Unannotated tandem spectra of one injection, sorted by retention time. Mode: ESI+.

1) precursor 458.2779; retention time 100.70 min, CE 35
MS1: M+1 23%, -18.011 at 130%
161.0408 (20), 186.9426 (18), 195.7934 (9), 205.8471 (12), 206.9592 (12), 209.2549 (12), 211.0242 (17), 313.1082 (21), 339.3246 (13), 359.2552 (16), 360.7644 (11), 371.7267 (11), 387.2010 (18), 391.1737 (18), 409.1249 (34), 417.1452 (28), 422.3085 (15), 427.2681 (11), 430.2010 (14), 439.7576 (87), 440.3600 (78), 441.1619 (100)

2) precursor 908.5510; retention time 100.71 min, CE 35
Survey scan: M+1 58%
309.0695 (5), 311.3214 (2), 329.1854 (9), 373.0138 (3), 403.2959 (3), 445.2358 (2), 477.4415 (15), 523.2867 (4), 565.1630 (4), 579.1321 (2), 611.2563 (3), 697.4371 (2), 699.3483 (4), 719.8201 (3), 759.5323 (2), 764.1617 (2), 787.4005 (33), 823.7534 (2), 841.8682 (2), 847.5283 (3), 873.5898 (6), 891.3357 (100)

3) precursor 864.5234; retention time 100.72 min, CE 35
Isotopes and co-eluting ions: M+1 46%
311.0289 (6), 329.3242 (5), 373.2361 (3), 477.2882 (9), 521.0720 (5), 523.4368 (4), 565.3425 (3), 566.0478 (3), 583.2970 (3), 583.9140 (4), 611.5825 (3), 639.1550 (8), 655.1408 (5), 715.8767 (4), 743.2698 (59), 759.3591 (9), 825.5853 (3), 829.0587 (3), 833.9706 (6), 845.6082 (3), 846.4402 (4), 847.3372 (100)

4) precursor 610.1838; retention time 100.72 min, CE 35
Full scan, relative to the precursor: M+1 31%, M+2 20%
265.2834 (3), 267.1810 (15), 268.1035 (8), 269.0912 (23), 281.1008 (10), 282.1334 (7), 283.1589 (9), 286.9630 (9), 307.8738 (4), 338.9859 (4), 355.1096 (81), 356.0528 (100), 357.2166 (95), 371.2678 (4), 417.0684 (10), 477.1687 (4), 562.2596 (4), 563.5712 (5), 567.2639 (4), 593.6257 (20), 594.6159 (23), 595.3633 (43)

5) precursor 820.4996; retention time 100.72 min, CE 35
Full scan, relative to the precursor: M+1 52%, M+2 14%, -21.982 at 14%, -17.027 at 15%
249.0118 (5), 311.0869 (3), 327.2180 (3), 329.2646 (5), 357.2310 (3), 373.2755 (3), 419.1743 (3), 477.1633 (10), 567.3679 (4), 595.1476 (10), 611.1881 (2), 655.4144 (3), 699.2811 (80), 788.3956 (6), 801.8029 (5), 803.3564 (100)

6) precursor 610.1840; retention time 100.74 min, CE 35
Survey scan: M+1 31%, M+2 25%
221.1603 (3), 267.1508 (17), 281.1779 (8), 355.1008 (100), 371.0998 (4), 576.7829 (5)

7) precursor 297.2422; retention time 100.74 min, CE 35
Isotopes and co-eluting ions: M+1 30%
108.9842 (3), 196.9418 (3), 205.0733 (3), 211.0196 (8), 225.2553 (3), 237.2160 (4), 239.1460 (20), 243.2808 (3), 251.1231 (3), 253.1460 (5), 255.0980 (4), 257.0930 (2), 261.2925 (5), 279.2286 (100)

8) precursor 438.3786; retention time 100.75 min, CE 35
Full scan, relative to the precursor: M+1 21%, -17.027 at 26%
389.0778 (3), 407.1522 (4), 421.2184 (100)

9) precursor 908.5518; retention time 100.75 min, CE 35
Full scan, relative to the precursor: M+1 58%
285.3184 (8), 309.0078 (9), 341.1461 (12), 357.3754 (5), 419.5015 (4), 477.3159 (7), 504.5712 (8), 562.9468 (7), 567.3094 (7), 681.2814 (4), 699.0246 (3), 707.1697 (4), 743.2120 (3), 768.3397 (5), 787.2863 (53), 795.6703 (4), 802.9034 (4), 851.9498 (19), 865.8224 (3), 889.7241 (11), 891.2116 (100), 891.9077 (7)

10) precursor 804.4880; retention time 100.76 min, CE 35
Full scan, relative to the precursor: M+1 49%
331.0782 (6), 359.3388 (7), 373.0854 (5), 415.1984 (6), 418.4697 (5), 444.1735 (6), 483.5297 (5), 550.8915 (4), 567.0192 (5), 596.4395 (4), 611.1620 (4), 633.2380 (14), 636.4763 (4), 639.5851 (3), 667.5101 (5), 683.3883 (44), 700.2546 (6), 741.2857 (4), 743.3461 (7), 745.6041 (9), 763.9095 (5), 787.3442 (100)

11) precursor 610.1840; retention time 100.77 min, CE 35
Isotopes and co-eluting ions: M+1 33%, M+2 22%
267.0518 (16), 281.1184 (9), 355.1243 (100), 370.7957 (4), 577.0052 (4), 591.2928 (3), 592.2336 (4), 593.0770 (2)

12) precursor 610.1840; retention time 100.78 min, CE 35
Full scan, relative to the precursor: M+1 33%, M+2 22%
267.0887 (12), 268.1774 (14), 281.1991 (12), 282.0132 (4), 322.3875 (4), 355.0611 (100), 356.1445 (55), 360.3322 (2), 361.2469 (5), 415.0765 (2), 416.0821 (5), 455.3925 (2), 489.7534 (2), 547.6038 (2), 567.4861 (4), 569.5159 (3), 578.2410 (5), 592.4996 (2), 593.5792 (11)

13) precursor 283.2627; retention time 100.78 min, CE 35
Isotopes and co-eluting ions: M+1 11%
80.9731 (3), 85.0084 (3), 94.8811 (16), 96.9671 (9), 100.9498 (5), 109.1199 (10), 121.0613 (7), 122.8577 (9), 124.9163 (5), 127.0738 (5), 134.9812 (15), 149.0259 (14), 150.9069 (4), 163.1201 (8), 165.0575 (9), 177.0415 (12), 226.8896 (3), 247.1663 (35), 248.1730 (14), 265.2426 (100), 266.2872 (6), 268.0345 (3)

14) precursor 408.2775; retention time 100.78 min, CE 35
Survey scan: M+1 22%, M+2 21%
160.8832 (2), 213.1773 (2), 225.2073 (4), 294.1959 (3), 341.2324 (3), 358.9970 (3), 371.9123 (3), 373.2082 (3), 377.2259 (100), 390.2969 (17), 391.2641 (12)

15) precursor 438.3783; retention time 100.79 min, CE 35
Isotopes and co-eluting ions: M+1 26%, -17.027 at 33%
402.2612 (2), 407.2307 (7), 420.0940 (5), 421.3147 (100)

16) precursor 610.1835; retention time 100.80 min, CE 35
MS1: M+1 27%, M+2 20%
221.1097 (2), 267.1014 (17), 281.1833 (7), 355.1342 (100), 371.0577 (5), 489.0657 (2), 591.5355 (4)

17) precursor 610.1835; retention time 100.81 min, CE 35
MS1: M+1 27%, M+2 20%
267.1896 (12), 268.0853 (8), 281.0095 (7), 282.2478 (5), 308.1292 (2), 339.3002 (2), 355.0955 (100), 356.0406 (59), 489.8325 (3), 577.9268 (3), 592.8669 (4), 593.7219 (2)

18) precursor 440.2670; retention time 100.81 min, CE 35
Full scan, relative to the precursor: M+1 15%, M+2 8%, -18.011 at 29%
154.0063 (4), 167.0111 (4), 171.1767 (4), 175.2256 (5), 177.1196 (12), 185.0127 (4), 217.1730 (5), 221.0869 (4), 258.9222 (4), 261.2030 (7), 267.1879 (6), 277.3414 (5), 297.2506 (5), 318.2874 (4), 355.3546 (4), 372.9506 (4), 387.2462 (14), 399.1843 (5), 405.0794 (11), 421.7348 (76), 422.3434 (100), 423.3415 (22)

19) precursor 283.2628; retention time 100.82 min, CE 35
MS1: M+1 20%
93.0711 (5), 101.0905 (5), 108.9956 (18), 114.9619 (11), 121.0014 (6), 129.1659 (3), 134.9519 (9), 137.0365 (6), 149.0726 (17), 163.0001 (12), 164.9913 (11), 168.7955 (4), 170.8208 (5), 189.1858 (5), 191.1275 (6), 201.0757 (7), 205.2118 (3), 213.1107 (3), 223.0131 (9), 247.1939 (64), 265.1662 (100), 265.9523 (32)

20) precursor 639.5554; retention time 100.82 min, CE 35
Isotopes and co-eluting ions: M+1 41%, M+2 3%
242.1327 (14), 283.2774 (23), 340.9907 (17), 369.2763 (14), 370.0677 (27), 371.3164 (40), 372.6984 (24), 387.2560 (13), 389.4694 (92), 390.6735 (16), 407.1400 (19), 433.0492 (18), 545.6594 (12), 553.8787 (12), 568.3226 (14), 570.3286 (11), 605.4792 (31), 611.4805 (32), 612.5137 (47), 621.4387 (70), 622.6848 (100), 623.6198 (17)

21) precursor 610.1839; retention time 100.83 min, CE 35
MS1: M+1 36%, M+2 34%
221.0312 (3), 267.1325 (20), 267.9117 (6), 281.1494 (7), 355.0865 (100), 356.1668 (58), 371.0964 (8), 371.8816 (3), 490.0603 (2), 576.8376 (2), 577.8906 (2), 592.7311 (3), 593.6349 (6)

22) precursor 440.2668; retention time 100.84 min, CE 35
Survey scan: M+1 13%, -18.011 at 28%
154.9815 (4), 158.9618 (3), 171.1786 (2), 242.9284 (5), 268.8881 (3), 277.0491 (8), 310.0177 (3), 326.3406 (3), 339.0791 (3), 346.0256 (3), 365.7814 (3), 366.8073 (2), 369.3532 (5), 386.4579 (8), 387.1086 (5), 391.4677 (5), 399.3182 (4), 404.8490 (11), 422.2201 (100), 423.3661 (29)

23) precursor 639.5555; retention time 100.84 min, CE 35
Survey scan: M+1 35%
191.0200 (6), 288.0684 (7), 301.1649 (4), 321.1169 (5), 345.2269 (5), 360.2290 (7), 369.1907 (19), 371.3408 (11), 374.4364 (13), 388.6929 (10), 389.3070 (32), 390.3315 (28), 406.7271 (23), 408.3630 (11), 591.6573 (6), 595.2789 (12), 598.7632 (7), 611.6841 (40), 612.6331 (23), 621.5240 (62), 622.5889 (100), 623.2573 (46)

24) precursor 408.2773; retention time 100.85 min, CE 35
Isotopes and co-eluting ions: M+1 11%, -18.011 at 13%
239.1635 (2), 278.8919 (3), 355.2245 (3), 359.0309 (2), 372.8442 (4), 377.2637 (100), 389.7997 (8)

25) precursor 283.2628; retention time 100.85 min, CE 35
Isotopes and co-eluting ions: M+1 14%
92.9640 (6), 95.0771 (16), 96.9447 (4), 101.1010 (4), 107.1054 (10), 109.0036 (5), 111.0795 (4), 114.9964 (7), 121.0981 (9), 123.1028 (10), 137.0832 (5), 149.0997 (14), 154.9834 (6), 163.0892 (4), 165.0538 (6), 177.1645 (10), 191.1651 (4), 224.9886 (14), 247.3025 (55), 248.2206 (3), 265.3176 (100), 266.3229 (9)

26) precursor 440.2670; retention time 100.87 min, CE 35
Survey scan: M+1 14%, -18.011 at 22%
145.0647 (3), 159.0630 (4), 173.1560 (3), 186.9488 (4), 277.0479 (9), 279.7311 (2), 281.1015 (6), 295.1402 (3), 321.1539 (3), 351.1581 (5), 353.2818 (10), 360.0868 (3), 386.8953 (3), 391.7524 (5), 393.9410 (6), 404.2147 (3), 405.1990 (8), 409.3237 (4), 411.8957 (4), 421.5015 (19), 422.2727 (100), 423.2759 (16)

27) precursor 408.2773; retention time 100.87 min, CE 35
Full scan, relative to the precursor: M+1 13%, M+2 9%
182.9987 (3), 187.1251 (3), 194.9905 (6), 279.1682 (3), 320.1812 (3), 341.0409 (6), 371.7422 (2), 377.3188 (100), 390.2958 (20), 391.1614 (7)

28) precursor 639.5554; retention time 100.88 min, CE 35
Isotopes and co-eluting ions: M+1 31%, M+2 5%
251.2745 (6), 342.3427 (7), 369.1847 (22), 371.2358 (24), 372.3747 (7), 389.0813 (34), 390.1404 (30), 407.1934 (12), 426.4713 (5), 431.0127 (6), 442.0021 (6), 452.0732 (8), 466.9385 (5), 552.6588 (6), 573.4108 (6), 605.6889 (5), 609.6773 (8), 611.4579 (24), 612.5494 (53), 621.5325 (65), 622.5183 (100), 623.3876 (15)

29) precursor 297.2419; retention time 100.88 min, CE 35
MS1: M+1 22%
109.1359 (3), 175.1036 (4), 197.0309 (4), 211.0524 (10), 219.2506 (2), 237.1968 (4), 239.2390 (22), 243.1667 (2), 251.1628 (4), 255.2223 (6), 256.8465 (4), 261.2492 (7), 279.2657 (100)

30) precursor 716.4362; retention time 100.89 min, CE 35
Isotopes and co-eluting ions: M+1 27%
265.2883 (3), 313.2228 (3), 373.1146 (2), 417.3005 (5), 462.7377 (4), 542.8098 (2), 565.2197 (7), 593.3116 (6), 595.3297 (36), 603.5538 (2), 611.3174 (7), 627.2299 (2), 638.0705 (3), 681.3828 (4), 697.6888 (9), 699.2055 (100), 699.8594 (4)

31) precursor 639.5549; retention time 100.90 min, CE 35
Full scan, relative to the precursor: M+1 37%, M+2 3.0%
186.9545 (6), 201.1092 (3), 255.0927 (3), 369.3375 (13), 371.3227 (13), 372.7510 (4), 387.0511 (8), 389.3694 (47), 391.2769 (3), 406.2210 (4), 406.9973 (10), 425.3170 (4), 429.3291 (6), 430.0097 (3), 454.8096 (3), 535.4768 (3), 583.3528 (3), 585.0435 (5), 597.3315 (4), 611.6562 (34), 621.4883 (100), 623.0723 (3)

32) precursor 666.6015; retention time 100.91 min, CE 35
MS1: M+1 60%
255.8974 (27), 278.2853 (19), 341.3429 (16), 368.1160 (20), 371.2476 (16), 393.0638 (42), 432.2696 (21), 481.5754 (35), 508.6075 (35), 524.2868 (55), 575.4542 (15), 582.4907 (48), 588.9990 (21), 590.6617 (15), 595.5103 (19), 599.5452 (26), 618.2731 (24), 621.5759 (38), 630.2255 (51), 631.5707 (15), 635.6817 (36), 648.4509 (100)

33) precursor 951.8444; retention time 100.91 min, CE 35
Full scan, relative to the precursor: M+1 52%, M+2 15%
315.3465 (22), 431.0668 (42), 433.2656 (17), 435.3813 (13), 447.1476 (9), 521.3700 (6), 659.0026 (6), 696.5889 (17), 697.8360 (20), 701.2432 (7), 707.5434 (14), 731.7158 (6), 735.5056 (9), 886.3375 (27), 886.9642 (13), 893.0770 (9), 893.8583 (10), 909.2911 (25), 911.0564 (8), 934.3746 (14), 935.4258 (95), 936.0793 (100)

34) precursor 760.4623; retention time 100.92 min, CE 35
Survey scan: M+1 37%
281.1468 (6), 283.1883 (4), 313.2675 (4), 325.3675 (3), 349.3970 (4), 417.3880 (3), 419.2897 (4), 430.0198 (4), 431.0415 (3), 441.2095 (5), 449.1859 (3), 479.4156 (3), 581.6284 (4), 639.2759 (25), 655.3255 (4), 656.5178 (5), 690.4296 (6), 699.4282 (9), 700.8586 (3), 724.7820 (6), 741.9235 (15), 743.2826 (100)

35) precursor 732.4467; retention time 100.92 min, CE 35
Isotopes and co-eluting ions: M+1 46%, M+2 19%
436.3745 (3), 477.1964 (8), 503.5449 (5), 507.2709 (4), 521.6219 (8), 522.3875 (3), 523.3073 (2), 609.2448 (2), 611.2509 (97), 643.6719 (3), 689.7581 (5), 695.0050 (6), 696.9108 (6), 713.8117 (12), 714.5750 (18), 715.3026 (100)

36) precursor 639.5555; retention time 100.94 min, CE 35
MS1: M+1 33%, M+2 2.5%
328.2722 (3), 369.3506 (12), 371.3347 (15), 387.2441 (3), 389.2133 (29), 391.1057 (2), 406.9056 (17), 425.3109 (7), 428.0399 (2), 430.3071 (3), 569.6454 (3), 579.5986 (3), 582.8818 (8), 593.3593 (2), 611.4952 (18), 621.5130 (100), 622.6517 (2)

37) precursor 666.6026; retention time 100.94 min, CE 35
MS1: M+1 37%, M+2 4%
311.2266 (28), 324.2298 (16), 447.3653 (15), 448.2698 (18), 449.2692 (13), 469.6676 (14), 526.6263 (22), 554.2715 (21), 559.0574 (16), 561.7015 (24), 581.5408 (72), 608.6456 (13), 617.3221 (19), 619.9970 (38), 623.6120 (22), 625.6473 (29), 630.7250 (17), 631.5241 (17), 635.1557 (21), 635.8121 (14), 648.5424 (100), 649.4163 (38)

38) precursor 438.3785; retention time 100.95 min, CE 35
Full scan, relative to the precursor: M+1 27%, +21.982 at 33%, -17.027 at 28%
371.3205 (4), 388.6947 (4), 407.4773 (6), 421.3228 (100)

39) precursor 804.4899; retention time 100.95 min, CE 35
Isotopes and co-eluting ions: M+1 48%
249.2132 (4), 269.2080 (3), 271.0302 (3), 329.2309 (3), 337.2047 (6), 343.2011 (3), 357.0599 (3), 373.3982 (24), 523.1320 (3), 548.7046 (10), 552.0092 (3), 583.1609 (3), 592.7806 (3), 596.5960 (3), 655.5593 (7), 683.2740 (12), 699.3635 (9), 700.1413 (3), 719.3764 (6), 725.3290 (3), 786.5693 (27), 787.3919 (100)

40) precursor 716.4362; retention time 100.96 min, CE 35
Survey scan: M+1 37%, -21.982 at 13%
393.1313 (2), 416.7882 (4), 466.4622 (2), 595.2483 (9), 610.9267 (3), 655.0887 (2), 697.5118 (7), 699.2667 (100)

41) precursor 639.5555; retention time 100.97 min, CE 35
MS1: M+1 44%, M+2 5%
195.0451 (3), 203.1928 (4), 218.0686 (4), 331.0781 (6), 341.2510 (4), 369.4130 (7), 371.2477 (24), 373.3930 (6), 387.0076 (4), 389.3259 (40), 406.9374 (8), 429.9951 (5), 511.4073 (3), 535.2555 (4), 542.1518 (3), 555.5291 (4), 569.4635 (3), 583.4633 (8), 590.2356 (3), 607.9280 (3), 611.5887 (26), 621.6550 (100)

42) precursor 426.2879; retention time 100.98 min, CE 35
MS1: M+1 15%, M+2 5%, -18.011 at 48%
197.1737 (6), 209.0519 (9), 227.2007 (12), 240.0186 (6), 266.0202 (6), 301.1727 (9), 307.2083 (8), 332.2515 (6), 334.1470 (9), 336.0542 (14), 337.2802 (7), 338.2270 (9), 342.2982 (9), 348.4277 (6), 352.4238 (18), 358.9007 (6), 372.1485 (8), 395.3061 (6), 396.2402 (6), 403.9039 (6), 408.3045 (100), 409.4254 (35)

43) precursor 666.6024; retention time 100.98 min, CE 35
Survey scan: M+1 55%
319.1910 (39), 384.1089 (80), 417.2664 (26), 459.7997 (41), 462.2075 (29), 477.4569 (25), 599.3832 (57), 627.3604 (46), 635.2786 (36), 642.8028 (46), 648.8996 (100)

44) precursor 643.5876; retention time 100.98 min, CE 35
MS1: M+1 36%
224.0450 (10), 245.2827 (16), 291.7767 (9), 371.7191 (7), 378.9634 (7), 434.1585 (23), 453.6625 (9), 468.3405 (13), 491.2899 (8), 508.2984 (27), 536.4261 (13), 545.0656 (7), 565.1394 (8), 594.3442 (8), 596.7485 (8), 602.0278 (8), 608.1426 (9), 611.9808 (18), 612.7106 (11), 625.6037 (100), 626.3175 (52), 628.2208 (8)

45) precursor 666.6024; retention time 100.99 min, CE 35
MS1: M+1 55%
207.1900 (27), 223.1499 (33), 243.2501 (17), 251.1958 (30), 279.2087 (20), 336.7452 (15), 348.9992 (17), 415.6909 (15), 441.0355 (20), 443.3824 (16), 450.4614 (25), 451.3353 (15), 467.5189 (17), 507.1908 (15), 589.8863 (30), 593.4525 (26), 597.2397 (49), 623.5722 (16), 631.6880 (15), 639.1813 (29), 640.5577 (24), 649.5269 (100)

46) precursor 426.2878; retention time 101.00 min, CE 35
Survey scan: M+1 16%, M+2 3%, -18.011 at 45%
156.8559 (4), 168.8457 (5), 226.0245 (8), 245.2377 (15), 247.0491 (4), 261.0199 (12), 280.8137 (28), 295.2021 (9), 300.7754 (9), 319.3542 (6), 336.9634 (6), 343.2037 (7), 364.2068 (7), 370.3259 (5), 373.9444 (6), 377.2174 (15), 380.1495 (10), 383.1547 (14), 391.0062 (30), 393.9648 (10), 394.9664 (4), 408.3000 (100)

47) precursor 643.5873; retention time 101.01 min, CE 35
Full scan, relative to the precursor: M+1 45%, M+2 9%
270.3272 (10), 296.1269 (9), 391.0771 (8), 415.1515 (25), 462.8906 (10), 490.0413 (49), 514.1420 (8), 612.0230 (40), 624.4497 (58), 625.8679 (100)

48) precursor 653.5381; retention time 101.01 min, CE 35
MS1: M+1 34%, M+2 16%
265.2742 (16), 313.1653 (13), 355.2695 (29), 361.0378 (11), 389.0878 (13), 401.3844 (23), 403.1919 (9), 431.3672 (22), 439.4138 (15), 443.2900 (38), 467.7113 (9), 490.9300 (10), 549.1488 (12), 593.5469 (11), 597.4695 (15), 599.5761 (23), 604.8415 (8), 617.3360 (9), 625.4830 (21), 635.4854 (100), 636.4854 (19), 637.6642 (16)

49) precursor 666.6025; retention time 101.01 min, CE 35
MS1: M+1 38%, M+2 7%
329.2942 (14), 337.2853 (23), 369.3200 (20), 401.1792 (23), 403.2478 (16), 429.4627 (16), 436.0794 (15), 469.4917 (20), 515.0242 (32), 554.7890 (18), 597.3370 (33), 599.8615 (16), 603.4640 (20), 611.4396 (22), 618.7329 (25), 623.3774 (36), 625.2885 (26), 631.4597 (29), 633.5544 (34), 648.9994 (26), 649.6839 (100), 650.4053 (14)

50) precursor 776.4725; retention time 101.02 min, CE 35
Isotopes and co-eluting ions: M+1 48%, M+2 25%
253.3090 (2), 374.9497 (3), 419.2142 (3), 477.3112 (6), 495.7209 (3), 507.1667 (5), 521.2615 (3), 533.1773 (3), 551.0865 (10), 655.2921 (66), 697.0828 (3), 740.5054 (3), 759.3527 (100)

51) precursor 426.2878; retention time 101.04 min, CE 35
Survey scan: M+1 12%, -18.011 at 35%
124.9948 (27), 144.9525 (24), 155.1321 (18), 161.0310 (33), 167.2066 (28), 203.1051 (23), 256.2239 (29), 258.0261 (24), 261.3244 (50), 282.2302 (50), 319.1917 (28), 334.3086 (15), 357.3013 (12), 370.0487 (25), 381.2619 (37), 391.2122 (43), 401.1558 (17), 408.3615 (100), 409.1512 (69)

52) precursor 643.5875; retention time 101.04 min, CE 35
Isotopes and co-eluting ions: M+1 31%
205.9727 (44), 264.9832 (14), 288.2150 (28), 325.2627 (20), 327.3356 (24), 353.1436 (43), 361.3440 (31), 370.0402 (19), 398.3920 (13), 461.6725 (19), 468.2600 (26), 477.0786 (21), 491.5399 (56), 508.2623 (33), 557.6152 (11), 573.3210 (28), 579.0876 (33), 583.8304 (21), 585.4068 (20), 617.3327 (26), 625.3681 (100), 626.1755 (60)

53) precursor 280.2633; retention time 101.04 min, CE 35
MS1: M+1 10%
133.1018 (2), 137.0965 (4), 142.0194 (4), 147.0548 (2), 165.0810 (3), 179.0849 (2), 184.0659 (3), 198.1723 (2), 221.1666 (3), 245.2895 (59), 249.1349 (35), 263.2128 (100)

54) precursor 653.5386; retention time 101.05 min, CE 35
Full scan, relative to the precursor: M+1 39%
204.9373 (4), 244.8596 (4), 265.2686 (2), 273.2940 (7), 275.2376 (5), 306.2514 (3), 371.6542 (11), 381.3719 (6), 382.9757 (2), 401.4412 (6), 415.1683 (8), 448.1566 (4), 523.5534 (16), 553.8718 (11), 578.2543 (3), 599.6369 (7), 600.6147 (8), 635.4910 (100), 636.2853 (10)

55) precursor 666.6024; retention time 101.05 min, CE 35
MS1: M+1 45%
204.9528 (18), 367.4013 (6), 370.4507 (6), 439.3972 (41), 440.2342 (33), 471.3636 (87), 483.4497 (7), 525.6337 (21), 538.3902 (14), 581.5982 (5), 597.2475 (21), 600.5561 (20), 603.6462 (11), 605.6708 (17), 625.9194 (41), 631.5122 (22), 632.2515 (10), 635.7679 (10), 639.5621 (9), 649.5197 (100), 650.7747 (38)

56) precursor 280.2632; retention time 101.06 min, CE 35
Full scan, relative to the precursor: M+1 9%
151.0833 (2), 156.1040 (2), 163.0069 (4), 165.0737 (3), 179.0504 (4), 182.2268 (3), 184.1847 (3), 189.1163 (2), 198.1422 (2), 221.1982 (2), 245.2775 (41), 249.0534 (9), 263.1293 (100)

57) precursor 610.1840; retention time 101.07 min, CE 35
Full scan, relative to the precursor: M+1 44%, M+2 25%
220.9560 (3), 223.0352 (4), 253.1490 (2), 267.0447 (30), 267.9622 (9), 269.1541 (15), 281.1382 (12), 282.2036 (5), 283.1467 (4), 327.9635 (3), 355.0790 (93), 356.0653 (100), 357.1773 (82), 371.0123 (5), 372.2656 (5), 373.2114 (8), 507.2455 (5), 577.9747 (4), 579.0762 (4), 593.4823 (7), 594.7334 (8), 595.3992 (10)

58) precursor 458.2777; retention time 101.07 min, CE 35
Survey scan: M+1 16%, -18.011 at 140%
163.1517 (4), 172.8994 (4), 187.2251 (3), 211.2019 (7), 224.9741 (4), 260.9467 (3), 267.2508 (7), 269.1904 (10), 301.9800 (8), 355.3304 (6), 364.2658 (8), 370.6706 (4), 400.9073 (11), 408.0775 (6), 409.3643 (30), 412.4511 (5), 422.8501 (8), 425.8683 (9), 427.3906 (8), 440.1133 (100), 441.0312 (17), 449.2032 (10)

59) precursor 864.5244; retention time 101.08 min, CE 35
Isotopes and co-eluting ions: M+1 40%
251.2385 (3), 265.1354 (5), 267.2159 (2), 292.8557 (4), 309.1890 (2), 329.2305 (14), 463.3242 (6), 477.2161 (5), 516.7137 (2), 519.7813 (2), 567.2117 (4), 639.5301 (6), 650.5482 (3), 653.3410 (2), 699.2412 (2), 721.7292 (2), 743.3057 (71), 759.3068 (4), 799.7089 (4), 820.0211 (9), 832.5831 (3), 847.4422 (100)

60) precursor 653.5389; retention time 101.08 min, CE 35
229.1642 (8), 265.2997 (7), 299.1526 (5), 359.4016 (4), 371.1762 (11), 373.1755 (5), 383.2371 (20), 389.3098 (16), 401.3680 (24), 409.9626 (5), 439.4471 (10), 443.3722 (12), 471.2190 (9), 507.4099 (4), 509.8139 (5), 536.9944 (5), 564.9178 (11), 595.5978 (8), 599.5008 (14), 609.7448 (6), 611.7150 (7), 635.5207 (100)

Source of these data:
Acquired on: LTQ-FT (Thermo Fisher Scientific)
Sample: a blank or control run
Project: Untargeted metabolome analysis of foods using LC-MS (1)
